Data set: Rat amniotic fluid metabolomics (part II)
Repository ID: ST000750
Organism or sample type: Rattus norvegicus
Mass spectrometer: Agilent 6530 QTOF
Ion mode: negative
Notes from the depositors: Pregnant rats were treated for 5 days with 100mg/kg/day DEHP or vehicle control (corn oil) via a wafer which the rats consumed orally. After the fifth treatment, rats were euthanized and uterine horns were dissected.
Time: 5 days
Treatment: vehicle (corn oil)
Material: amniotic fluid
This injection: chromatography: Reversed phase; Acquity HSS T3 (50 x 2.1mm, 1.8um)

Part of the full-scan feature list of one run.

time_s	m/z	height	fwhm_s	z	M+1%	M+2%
381	131.071	8.3e3	9	1	9	-
381	361.129	1.3e4	7	1	22	-
387	249.088	7.8e3	7	-	-	-
396	345.134	1.4e4	8	1	20	-
422	165.055	9.5e3	8	1	12	-
429	172.097	8.1e3	6	1	12	-
444	345.134	5.7e4	6	1	20	4
444	413.122	5.8e3	6	1	26	6
451	242.943	5.4e3	223	-	-	-
458	145.042	8.1e3	5	-	-	-
461	206.082	8.4e3	6	-	-	-
470	112.986	2.1e4	292	-	-	-
480	174.956	1.9e4	291	-	-	-
489	201.023	9.6e4	11	1	10	6
490	137.024	1.9e4	12	-	-	-
492	201.104	6.0e3	4	-	-	-
493	202.108	6.2e3	8	1	11	-
508	481.109	8.4e3	4	1	20	-
508	403.093	1.3e4	10	1	26	-
509	414.125	1.2e4	9	-	-	-
511	345.135	1.4e6	6	1	21	3
511	691.278	1.4e6	4	1	44	11
511	713.260	1.9e5	5	1	40	11
511	381.111	1.1e5	6	1	21	32
511	693.514	6.7e3	4	1	17	-
512	775.228	1.0e4	6	1	44	15
513	413.122	5.7e4	9	-	-	-
513	781.242	7.6e3	9	-	-	-
513	475.093	1.4e4	9	-	-	-
523	236.092	6.5e3	6	1	16	-
535	347.151	1.7e5	5	1	20	3
535	415.138	2.3e4	5	1	19	5
535	383.127	1.7e4	5	1	20	33
535	695.307	8.3e3	3	1	47	13
535	405.109	6.3e3	5	1	20	39
535	483.125	5.6e3	5	1	29	7
553	966.001	2.9e4	4	1	19	4
554	119.036	1.8e4	4	1	7	-
554	955.972	1.1e4	4	1	21	35
556	297.098	2.1e4	6	1	18	3
599	487.306	6.8e3	6	1	33	39
646	187.097	1.8e4	6	1	11	-
671	982.990	1.4e4	5	1	19	5
672	119.036	1.8e5	3	1	6	-
672	966.001	8.9e4	2	1	19	3
672	955.971	3.2e4	2	1	19	35
681	119.036	7.1e4	3	-	-	-
703	253.051	5.7e3	5	1	20	-
854	379.168	6.1e3	4	1	23	32
872	251.092	5.5e3	6	1	19	-
873	293.139	6.5e3	5	1	22	-
895	253.144	1.0e4	12	1	17	-
906	221.118	6.5e3	6	1	20	-
909	193.087	7.4e3	6	1	12	-
921	277.144	5.4e3	5	1	18	-
927	391.212	7.6e3	5	1	24	-
927	381.184	6.4e3	5	1	26	33
942	514.284	1.6e4	12	1	32	12
951	512.269	7.0e3	12	1	33	-
951	242.176	4.3e4	5	1	16	3
969	294.184	1.4e4	6	1	17	36
970	272.187	9.8e3	6	1	16	-
1012	119.036	2.4e4	3	1	5	-
1012	966.001	2.0e4	3	1	22	4
1013	955.971	7.3e3	4	1	18	35
1018	431.229	5.9e3	5	-	-	-
1039	309.171	1.4e4	5	1	21	-
1045	293.176	1.6e4	5	1	18	-
1058	349.238	6.5e3	4	1	24	-
1061	293.176	1.5e4	5	1	20	4
1073	541.338	1.0e4	5	1	34	9
1074	531.309	5.9e3	5	1	35	33
1078	955.971	1.0e4	7	1	21	36
1079	966.001	2.3e4	7	1	20	5
1081	119.036	2.2e4	4	1	8	-
1092	966.001	2.0e4	3	1	19	5
1092	955.971	8.4e3	4	1	20	-
1098	660.169	7.1e3	6	1	44	13
1102	119.036	3.2e4	3	1	7	-
1108	267.114	9.7e3	9	1	18	-
1111	514.285	1.4e4	12	1	30	11
1134	119.036	2.7e4	3	1	7	-
1136	541.339	2.3e4	5	1	34	7
1136	531.310	1.1e4	5	1	35	36
1138	464.302	5.9e3	4	1	32	-
1173	525.344	9.3e4	5	1	31	7
1173	515.315	3.2e4	5	1	30	36
1183	233.154	1.1e4	5	1	18	-
1190	277.181	1.2e4	5	1	23	-
1193	525.345	6.0e5	5	1	31	6
1193	515.316	1.3e5	5	1	29	36
1193	995.661	3.2e4	4	1	59	52
1204	375.181	1.8e4	5	1	23	5
1210	498.289	1.2e4	16	1	29	14
1223	164.927	5.6e3	808	-	-	-
1236	242.943	7.0e3	808	-	-	-
1240	174.956	2.3e4	810	-	-	-
1268	119.036	1.8e4	3	1	7	-
1279	512.300	9.7e3	4	1	26	6
1282	271.228	1.4e4	4	1	19	-
1285	265.148	9.6e3	23	-	-	-
1291	119.036	3.3e4	3	1	7	-
1291	966.001	2.6e4	2	1	20	6
1291	955.972	1.0e4	3	1	22	36
1294	512.300	7.5e4	4	1	25	5
1294	502.271	1.1e4	4	1	28	34
1294	580.287	5.7e3	4	1	33	-
1296	271.228	8.6e3	4	1	22	-
1299	538.315	1.6e4	4	1	31	9
1306	586.314	1.4e4	3	1	36	9
1306	199.170	6.7e3	3	-	-	-
1306	562.316	2.5e4	4	1	31	7
1306	378.251	7.1e3	5	-	-	-
1310	538.316	1.2e5	8	1	27	6
1310	528.287	1.8e4	8	1	26	38
1310	606.303	1.0e4	8	1	30	8
1311	297.153	1.3e4	27	-	-	-
1311	450.262	8.1e3	3	1	27	-
1313	585.343	5.6e3	3	1	41	11
1314	163.897	5.3e3	57	-	-	-
1316	632.320	5.9e3	3	1	31	9
1317	564.332	7.3e4	3	1	30	6
1317	554.303	1.0e4	3	1	32	38
1318	476.279	7.6e3	3	-	-	-
1318	588.332	1.5e5	3	1	31	6
1318	578.303	2.0e4	3	1	33	38
1318	526.314	1.4e4	3	1	30	-
1318	656.318	1.0e4	3	1	37	-
1319	612.331	1.7e4	3	1	31	10
1319	613.333	6.3e3	4	1	26	-
1320	500.279	5.4e4	3	1	28	6
1320	524.279	5.2e4	3	1	29	-
1322	134.893	6.9e3	52	-	-	-
1322	116.928	2.2e4	154	-	-	-
1322	297.243	1.8e4	8	1	20	-
1324	564.332	2.5e5	3	1	29	5
1324	554.302	2.6e4	4	1	29	36
1324	632.319	1.2e4	4	1	30	10
1325	578.303	4.4e4	4	1	30	35
1325	656.318	1.7e4	4	1	35	9
1325	367.245	8.4e3	4	-	-	-
1325	674.277	6.9e3	4	1	41	-
1325	718.287	6.5e3	4	1	34	-
1325	660.261	5.9e3	6	1	49	21
1325	588.332	4.9e5	3	1	31	6
1325	299.259	6.5e4	6	1	20	3
1325	612.331	5.3e4	4	1	34	8
1325	602.302	5.7e3	4	1	36	45
1326	476.278	3.2e4	3	1	28	7
1326	500.279	2.1e5	3	1	27	5
1326	524.279	2.0e5	3	1	30	5
1326	568.265	7.8e3	4	1	31	-
1327	592.266	7.6e3	4	1	39	-
1327	335.234	5.5e3	6	1	22	31
1327	417.264	5.4e3	3	-	-	-
1328	540.332	1.2e5	4	1	27	6
1328	367.233	4.6e4	3	1	28	-
1328	530.302	1.6e4	3	1	28	37
1328	249.186	6.4e3	5	-	-	-
1328	608.318	7.0e3	4	1	30	9
1329	452.278	9.9e3	3	1	25	-
1329	381.250	1.1e4	2	1	23	-
1331	242.943	5.9e3	7	-	-	-
1332	174.955	1.7e4	8	1	5	-
1332	134.893	7.4e3	7	-	-	-
1334	614.345	9.4e3	3	1	35	-
1335	608.318	3.0e4	4	1	29	8
1335	526.293	1.1e4	5	1	36	8
1335	670.288	9.8e3	4	1	35	12
1335	612.261	8.6e3	3	1	43	-
1335	129.936	8.3e3	6	-	-	-
1335	676.304	6.1e3	5	1	33	-
1335	540.332	6.9e5	3	1	27	5
1335	530.302	6.8e4	4	1	25	34
1335	526.296	1.2e4	5	1	31	7
1335	626.275	1.1e4	4	1	37	14
1335	173.926	9.4e3	6	-	-	-
1335	271.228	9.1e3	3	1	18	-
1335	480.309	6.2e3	4	-	-	-
1335	598.291	5.9e3	5	1	42	40
1335	400.213	5.6e3	3	1	20	-
1336	452.278	4.8e4	3	1	26	4
1336	947.608	8.4e3	3	1	56	17
1336	598.287	5.5e3	5	-	-	-
1336	566.346	3.1e4	4	1	31	7
1337	478.292	1.0e4	3	1	29	-
1338	590.345	2.7e4	4	-	-	-
1338	502.292	6.7e3	4	1	31	-
1340	614.345	2.0e4	3	1	34	-
1340	526.293	3.2e4	3	1	28	-
1342	590.346	2.7e4	3	1	33	9
1342	119.036	2.2e4	2	1	6	-
1342	966.001	8.7e3	3	1	19	5
1342	528.309	6.9e3	3	1	30	-
1343	566.347	3.1e5	3	1	28	6
1343	556.317	3.7e4	4	1	32	37
1343	634.333	1.9e4	4	1	33	10
1343	415.249	9.1e3	4	1	29	-
1343	696.303	6.6e3	4	1	34	-
1343	652.292	6.6e3	3	1	39	-
1343	638.276	5.8e3	3	1	42	-
1343	478.294	4.9e4	3	1	26	5
1343	275.200	5.2e3	2	1	23	-
1345	339.216	5.4e3	6	1	21	-
1346	271.228	6.8e4	4	1	19	-
1346	339.215	5.2e3	5	1	21	-
1346	227.202	1.1e5	3	1	15	2
1346	295.189	1.7e4	3	1	18	-
1346	327.127	1.5e4	3	1	27	10
1346	273.209	9.9e3	3	1	21	-
1346	357.157	9.7e3	4	1	20	-
1346	375.133	5.4e3	4	1	23	35
1347	356.130	6.7e3	4	-	-	-
1347	573.492	6.2e3	4	1	43	13
1347	346.101	6.0e3	4	-	-	-
1347	559.476	5.2e3	4	1	42	26
1347	528.309	2.1e4	3	1	38	9
1347	436.284	1.9e4	3	1	25	-
1347	616.362	1.5e4	3	1	36	8
1347	413.248	5.9e3	3	1	25	-
1348	554.346	5.8e3	3	1	42	-
1349	301.218	2.1e4	3	1	24	-
1350	327.254	1.6e4	5	1	22	-
1350	277.217	1.4e4	4	1	25	-
1350	526.352	1.2e4	3	1	30	-
1353	462.299	1.1e4	3	1	25	6
1353	568.363	2.3e4	3	1	31	7
1354	253.217	4.3e4	4	1	17	-
1354	480.309	8.1e3	3	1	31	-
1354	393.292	5.7e3	15	1	23	-
1356	552.368	8.3e3	3	1	31	-
1356	642.379	6.9e3	3	1	39	-
1356	365.247	5.5e3	3	-	-	-
1359	568.364	1.7e5	3	1	28	6
1359	480.311	5.3e4	3	1	26	5
1359	558.334	2.6e4	3	1	29	33
1359	241.217	2.1e4	6	-	-	-
1359	636.352	1.3e4	3	1	34	9
1359	465.138	5.3e3	4	-	-	-
1360	850.597	2.4e4	2	1	56	17
1360	659.508	1.7e4	3	1	47	33
1360	673.523	9.0e3	3	-	-	-
1360	475.164	7.9e3	3	-	-	-
1360	500.187	6.8e3	3	-	-	-
1360	463.207	6.4e3	3	-	-	-
1360	782.422	6.3e3	3	1	78	39
1360	456.162	5.9e3	3	-	-	-
1360	327.234	1.0e6	3	1	23	3
1360	363.210	5.9e4	3	1	24	-
1360	395.221	4.8e4	3	1	27	4
1360	677.456	2.2e4	3	1	51	12
1360	427.159	2.0e4	3	1	45	18
1360	385.192	1.7e4	3	1	24	35
1360	457.184	1.1e4	3	-	-	-
1360	283.245	9.5e3	3	-	-	-
1360	446.134	5.9e3	3	-	-	-
1360	739.415	5.4e3	3	1	47	17
1360	525.179	5.4e3	3	1	30	-
1360	738.398	5.2e3	2	-	-	-
1361	653.455	1.3e4	3	1	43	-
1361	303.234	4.4e5	3	1	20	2
1361	371.222	2.2e4	4	1	27	4
1361	339.209	1.8e4	3	1	21	34
1361	403.158	1.2e4	3	1	31	-
1361	635.507	8.9e3	4	1	49	34
1361	361.192	7.7e3	3	1	23	-
1361	629.455	6.5e3	3	1	41	-
1361	433.185	6.2e3	4	1	24	-
1362	649.522	6.2e3	3	1	47	-
1362	279.233	1.7e5	3	1	19	2
1362	347.220	1.3e4	3	1	17	-
1362	611.507	7.9e3	3	1	44	29
1362	379.158	7.2e3	3	1	36	-
1362	409.188	5.7e3	3	1	25	-
1363	625.522	1.0e4	3	1	41	16
1363	367.244	2.5e4	22	1	25	-
1366	377.273	7.7e4	8	1	26	17
1367	369.241	1.3e4	24	-	-	-
1367	464.315	8.0e3	3	-	-	-
1369	587.508	1.0e4	3	1	48	-
1369	453.178	6.8e3	6	-	-	-
1370	301.238	1.9e4	5	1	20	-
1370	311.168	1.5e4	65	-	-	-
1370	313.191	1.0e4	5	1	20	32
1370	255.233	2.8e5	5	1	16	2
1370	355.158	3.9e4	3	1	37	9
1370	323.220	3.4e4	4	1	20	4
1370	374.132	2.6e4	2	-	-	-
1370	595.420	1.8e4	3	1	31	7
1370	594.395	1.5e4	3	-	-	-
1370	533.455	1.4e4	3	1	37	-
1370	385.189	1.4e4	5	1	20	-
1370	376.131	9.9e3	3	-	-	-
1370	391.208	8.7e3	3	1	21	-
1370	638.422	6.8e3	5	1	54	18
1370	663.413	6.4e3	4	1	43	15
1370	384.161	6.4e3	5	-	-	-
1370	400.156	5.5e3	3	1	43	-
1370	805.659	5.4e3	3	1	50	15
1370	873.646	5.3e3	3	1	58	-
1371	365.228	8.5e3	4	1	21	-
1371	329.248	8.4e4	3	1	23	3
1371	397.236	7.7e3	3	-	-	-
1371	613.398	6.8e3	4	-	-	-
1372	601.523	2.5e4	6	1	43	12
1372	393.135	8.1e3	6	1	24	80
1372	428.188	5.9e3	6	-	-	-
1372	403.163	9.6e3	6	1	24	47
1373	391.289	9.6e4	13	1	26	-
1373	375.314	2.0e4	3	1	22	-
1373	385.343	1.0e4	3	1	30	-
1373	305.248	3.5e4	3	1	21	-
1374	381.260	4.8e4	20	-	-	-
1375	281.249	3.3e5	3	1	18	2
1375	349.236	2.5e4	3	1	21	5
1375	627.539	2.4e4	4	1	43	15
1375	355.264	1.5e4	3	1	27	-
1375	381.174	1.3e4	3	1	40	-
1375	411.204	1.2e4	3	-	-	-
1375	339.207	9.0e3	3	1	21	33
1375	419.151	8.0e3	4	1	24	69
1375	317.226	6.9e3	3	1	22	33
1375	479.194	6.1e3	5	-	-	-
1375	400.149	6.1e3	3	-	-	-
1375	585.487	5.6e3	3	1	37	-
1375	417.223	5.2e3	3	-	-	-
1375	382.262	1.2e4	20	-	-	-
1375	327.253	1.1e4	3	1	23	-
1375	429.181	9.4e3	3	1	23	42
1375	454.203	6.2e3	3	-	-	-
1376	393.289	9.7e3	11	1	21	-
1376	383.257	1.8e4	20	1	27	8
1377	367.242	8.2e3	3	1	23	-
1377	331.265	1.2e5	3	1	23	3
1377	269.248	2.7e4	6	1	20	-
1377	399.250	9.8e3	3	1	23	-
1381	307.264	1.9e4	3	1	23	-
1385	357.280	4.1e4	3	1	26	5
1389	333.280	8.9e3	4	1	28	-
1389	403.345	6.9e3	4	1	33	47
1391	283.265	3.6e5	4	1	19	2
1391	383.190	2.9e4	3	1	37	11
1391	351.252	2.8e4	4	1	23	4
1391	329.269	1.6e4	4	1	21	5
1391	413.219	1.5e4	4	1	22	7
1391	402.163	1.2e4	3	-	-	-
1391	651.482	1.0e4	3	1	36	9
1391	589.517	8.8e3	4	1	40	10
1391	341.223	8.7e3	4	1	19	33
1391	694.485	8.1e3	4	1	58	21
1391	419.240	8.1e3	4	1	24	-
1391	481.209	7.8e3	5	1	29	-
1391	412.192	7.6e3	4	-	-	-
1391	411.139	6.8e3	4	-	-	-
1391	650.458	6.4e3	3	-	-	-
1391	319.240	6.4e3	4	1	25	49
1391	413.135	5.9e3	4	1	23	39
1391	404.165	5.8e3	3	-	-	-
1391	719.474	5.7e3	3	1	39	14
1391	421.166	1.0e4	3	1	22	74
1391	669.460	6.9e3	4	1	41	49
1391	659.432	5.7e3	4	1	39	76
1392	431.195	1.1e4	5	1	23	44
1392	456.219	1.0e4	5	1	33	-
1394	134.892	1.0e4	62	-	-	-
1394	283.109	9.1e3	4	1	23	-
1395	372.304	1.0e4	4	1	26	35
1395	359.296	1.8e4	3	1	26	-
1396	309.279	7.6e3	3	1	27	-
1396	311.295	5.4e3	3	1	24	-
1410	431.378	1.4e4	3	1	30	37
1410	441.407	8.4e3	3	1	29	-
1416	311.295	5.9e3	3	1	25	-
1416	719.534	5.9e3	4	1	49	15
1423	745.549	2.0e4	4	1	46	12
1429	763.561	5.8e3	4	1	45	16
1429	446.377	7.8e3	4	1	36	-
1433	734.534	1.6e4	3	1	43	46
1433	744.563	1.2e4	3	1	48	16
1433	830.509	7.9e3	3	1	54	25
1435	459.409	7.6e3	4	1	31	43
1441	146.924	5.4e3	64	-	-	-
1441	491.360	5.8e3	8	1	40	16
1442	747.568	1.3e5	4	1	44	11
1442	737.538	2.0e4	5	1	47	40
1442	815.554	2.0e4	4	1	46	13
1442	877.524	8.0e3	5	1	52	19
1442	883.541	6.0e3	5	1	46	23
1442	945.512	5.5e3	5	1	48	18
1443	746.579	6.0e3	3	-	-	-
1446	750.531	3.1e4	4	1	44	12
1446	818.518	5.4e3	4	1	43	17
1450	773.582	5.9e3	5	1	50	14
1454	776.545	3.8e4	5	1	45	13
1454	844.532	6.5e3	6	1	47	-
1454	766.517	5.7e3	6	1	46	49
1455	749.582	1.8e4	4	1	50	16
1457	850.562	1.3e4	4	1	52	18
1459	255.233	9.9e3	38	-	-	-
1460	738.507	5.3e3	4	1	49	-
